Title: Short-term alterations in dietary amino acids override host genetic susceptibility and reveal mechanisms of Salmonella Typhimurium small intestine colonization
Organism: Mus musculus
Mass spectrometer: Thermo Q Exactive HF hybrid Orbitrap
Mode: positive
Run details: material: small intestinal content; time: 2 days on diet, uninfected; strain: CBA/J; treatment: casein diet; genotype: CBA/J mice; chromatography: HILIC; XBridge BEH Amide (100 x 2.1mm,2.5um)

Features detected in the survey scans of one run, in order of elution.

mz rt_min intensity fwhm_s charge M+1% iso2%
148.0427 6.81 2.3e6 5 1 6 6
136.0618 6.81 9.9e5 6 1 6 -
294.1447 6.81 9.7e5 4 1 17 -
376.1535 6.81 8.5e5 5 1 19 -
489.2664 6.81 8.1e5 5 - - -
117.0658 6.81 6.7e5 6 - - -
329.1817 6.81 6.3e5 7 1 16 -
236.1492 6.81 4.0e5 5 - - -
377.1916 6.82 1.5e6 10 - - -
283.1289 6.83 4.1e5 4 1 16 -
266.1596 6.83 9.3e5 5 - - -
214.1267 6.84 1.1e6 18 1 5 -
74.0964 6.84 3.7e6 2 - - -
176.0918 6.85 1.0e6 2 - - -
276.1441 6.85 8.4e5 8 1 17 -
122.0269 6.85 5.1e5 3 - - -
620.9630 6.85 9.5e5 5 1 12 24
120.0113 6.86 1.5e6 6 1 5 5
258.1448 6.86 1.3e6 6 1 11 -
332.1813 6.86 1.0e6 6 1 15 -
821.9393 6.86 4.2e5 4 - - -
219.0104 6.86 2.5e6 6 1 4 11
323.0033 6.87 1.1e6 5 - - -
202.9832 6.87 4.1e5 6 - - -
616.8186 6.87 1.6e6 5 1 25 -
315.1659 6.87 3.9e5 5 - - -
212.1029 6.87 9.5e5 4 1 11 -
625.9184 6.87 4.5e5 7 1 18 -
176.0917 6.88 1.7e6 2 1 8 -
617.3202 6.88 1.0e6 5 2 39 -
266.0691 6.88 5.5e5 6 1 11 -
305.1341 6.89 9.6e5 4 1 14 -
247.1399 6.90 1.9e6 4 1 9 3
312.1109 6.90 1.1e6 7 1 14 -
122.0269 6.91 5.9e5 6 - - -
229.1183 6.91 1.7e6 2 - - -
260.1604 6.92 1.3e6 4 1 13 -
219.1339 6.92 5.6e5 10 - - -
240.0358 6.92 1.9e6 5 1 8 10
530.2819 6.92 1.1e6 6 - - -
449.2061 6.92 9.1e5 4 1 19 5
192.0325 6.92 7.0e5 5 1 6 -
342.1294 6.93 2.5e6 6 1 15 3
661.2670 6.93 3.9e5 4 1 26 -
276.1553 6.94 1.3e6 9 1 12 -
303.1661 6.94 6.9e5 9 - - -
317.1818 6.94 6.9e5 5 1 16 -
229.1184 6.94 2.4e6 3 1 13 -
258.1084 6.94 2.3e6 5 1 11 -
118.0862 6.94 1.1e6 56 - - -
132.0768 6.94 3.6e6 1 - - -
281.1131 6.94 8.7e5 4 1 14 -
280.0903 6.94 8.4e5 3 1 13 -
458.3082 6.94 7.7e5 4 1 24 -
357.2129 6.94 4.4e5 5 - - -
102.1278 6.94 4.2e5 49 - - -
239.1026 6.95 1.7e6 4 1 13 -
269.1107 6.95 6.7e5 3 1 11 -
322.2123 6.95 4.6e5 4 1 20 -
246.1448 6.96 2.1e6 5 - - -
277.0893 6.96 9.2e5 3 1 10 -
278.1168 6.96 5.4e5 3 1 13 -
391.2184 6.97 6.5e5 5 - - -
354.2133 6.97 5.5e5 4 1 18 -
902.9833 6.98 5.5e5 5 - - -
401.2868 6.98 4.7e5 4 1 23 -
333.1765 6.99 3.9e5 5 - - -
114.0661 6.99 6.3e5 2 - - -
902.4819 7.00 5.6e5 5 1 33 -
90.0553 7.01 1.8e6 2 - - -
455.2398 7.01 4.3e5 6 1 24 -
290.1708 7.01 1.3e6 6 1 16 -
114.0661 7.01 9.5e5 1 - - -
902.7326 7.01 7.1e5 4 - - -
460.2399 7.01 5.4e5 4 1 23 -
217.1295 7.02 8.1e5 7 1 7 -
133.0737 7.02 3.0e6 2 - - -
154.0586 7.03 1.7e6 2 1 7 -
389.2027 7.03 4.4e5 16 - - -
90.0553 7.03 3.6e6 2 - - -
285.1279 7.03 8.0e5 5 1 10 -
613.2817 7.04 4.6e5 4 - - -
133.0737 7.04 3.6e6 5 - - -
423.2710 7.04 2.3e6 5 1 22 -
154.0587 7.04 1.8e6 4 - - -
114.0661 7.04 1.4e6 2 - - -
264.1434 7.04 7.6e5 6 1 10 -
697.2487 7.04 6.7e5 5 1 36 17
132.4619 7.04 6.4e5 7 - - -
131.6931 7.04 6.2e5 7 - - -
320.1813 7.04 4.5e5 5 - - -
525.2850 7.05 1.6e6 3 1 17 -
102.1278 7.05 4.7e5 138 - - -
416.1972 7.05 5.0e5 4 - - -
375.1872 7.06 1.1e6 5 - - -
136.0481 7.06 9.0e5 7 - - -
264.1494 7.06 2.8e6 6 1 10 -
205.1183 7.06 7.9e5 6 - - -
198.0890 7.09 1.4e6 5 - - -
74.0964 7.10 3.8e6 4 - - -
685.4602 7.10 6.0e5 4 1 35 -
343.1974 7.11 4.5e5 7 - - -
147.0223 7.12 1.0e6 7 - - -
632.3763 7.13 1.6e6 5 1 32 7
545.7967 7.13 6.5e5 3 2 69 -
536.3102 7.13 4.1e5 4 - - -
232.1292 7.14 3.2e6 5 1 9 -
91.0586 7.14 1.8e6 4 - - -
254.1110 7.14 1.7e6 4 1 12 -
492.2385 7.14 8.7e5 4 - - -
298.1372 7.14 6.1e5 4 - - -
704.3821 7.14 9.2e5 4 1 34 8
264.1011 7.14 5.6e5 6 - - -
189.1234 7.15 2.4e6 1 - - -
471.2560 7.15 9.3e5 5 1 22 -
726.3640 7.15 5.9e5 4 1 36 -
644.3360 7.15 4.0e5 4 - - -
556.1549 7.15 1.1e6 5 1 20 -
402.2345 7.15 7.5e5 4 1 21 -
493.2376 7.15 4.9e5 4 - - -
132.0657 7.16 2.0e6 4 1 6 -
133.0805 7.16 1.5e6 2 - - -
467.2499 7.16 1.4e6 6 1 26 -
269.1243 7.16 1.3e6 4 1 14 -
187.1078 7.16 8.3e5 10 1 11 -
737.4190 7.16 4.8e5 4 1 43 -
118.0610 7.16 4.0e5 4 - - -
331.1973 7.16 6.4e5 8 1 19 -
662.3980 7.16 4.5e5 4 1 38 -
342.1656 7.17 3.6e6 7 1 16 3
851.4598 7.17 1.1e6 6 2 74 -
314.1708 7.17 8.4e5 16 - - -
311.1236 7.17 1.6e6 5 1 16 -
303.1298 7.17 1.1e6 10 - - -
840.5184 7.17 9.4e5 4 1 43 -
348.0528 7.17 5.2e5 4 - - -
211.1053 7.18 4.4e5 5 - - -
851.7105 7.18 1.1e6 5 - - -
357.2130 7.19 7.0e5 6 1 20 -
851.2090 7.19 6.4e5 4 1 65 -
179.0485 7.19 6.0e5 4 - - -
465.2819 7.19 5.7e5 4 1 22 -
377.1917 7.19 5.0e5 9 - - -
212.1030 7.19 4.8e5 4 1 11 -
700.4599 7.19 4.3e5 7 - - -
288.1553 7.19 1.1e6 11 - - -
247.1288 7.19 1.0e6 4 - - -
259.0053 7.19 7.8e5 5 - - -
343.1592 7.19 7.1e5 5 - - -
373.2808 7.19 1.2e6 5 - - -
430.3023 7.19 1.2e6 5 - - -
310.1398 7.19 5.0e5 4 - - -
611.8102 7.19 4.6e5 5 2 58 -
310.1858 7.19 4.3e5 4 - - -
658.4244 7.20 6.7e5 5 - - -
325.1481 7.21 7.6e5 5 - - -
303.1451 7.21 2.3e6 5 - - -
303.1662 7.21 2.0e6 5 1 12 -
297.1556 7.21 4.2e5 5 1 16 -
640.4389 7.23 5.7e5 5 1 35 9
259.0924 7.23 4.4e5 9 1 12 -
449.2239 7.23 8.5e5 5 1 17 -
246.1448 7.23 5.8e5 7 1 12 -
304.1501 7.24 8.5e5 16 - - -
312.1109 7.24 8.0e5 13 - - -
269.1132 7.24 4.0e5 5 1 14 -
348.1764 7.25 1.5e6 6 1 15 -
407.2651 7.25 8.3e5 8 1 23 -
330.1658 7.27 7.6e5 6 1 15 -
472.3241 7.27 1.4e6 5 1 22 4
318.1659 7.28 1.5e6 9 - - -
376.1713 7.28 1.2e6 5 1 18 -
563.3165 7.29 1.5e6 4 2 58 -
470.3336 7.29 4.9e5 7 1 28 -
260.1605 7.29 7.3e5 5 1 13 -
320.1815 7.30 5.4e5 5 1 15 -
132.0768 7.30 3.4e6 2 - - -
401.2870 7.30 1.3e6 6 1 20 -
306.1658 7.30 5.2e5 5 1 16 -
315.1297 7.30 4.0e5 5 1 15 -
270.1447 7.30 4.0e5 21 - - -
437.2393 7.31 7.2e5 5 1 24 -
359.2650 7.33 6.9e5 12 1 21 -
716.4120 7.33 4.0e5 7 1 41 -
710.3444 7.33 4.1e5 6 1 32 14
244.1292 7.33 1.1e6 12 1 11 -
688.3623 7.34 5.3e5 5 - - -
496.2877 7.34 5.0e5 9 - - -
296.1240 7.34 4.9e5 6 1 16 -
561.3427 7.34 4.2e5 4 1 23 -
169.0972 7.35 4.1e5 13 - - -
120.0655 7.36 2.9e6 1 - - -
587.4125 7.36 1.5e6 6 1 28 6
419.2134 7.36 6.0e5 7 1 19 -
247.1289 7.37 2.8e6 5 1 11 -
161.0921 7.37 2.2e6 5 1 7 -
316.1503 7.39 1.7e6 6 1 13 -
343.1974 7.39 6.1e5 14 - - -
132.0768 7.40 2.4e6 12 - - -
738.3796 7.40 4.2e5 5 - - -
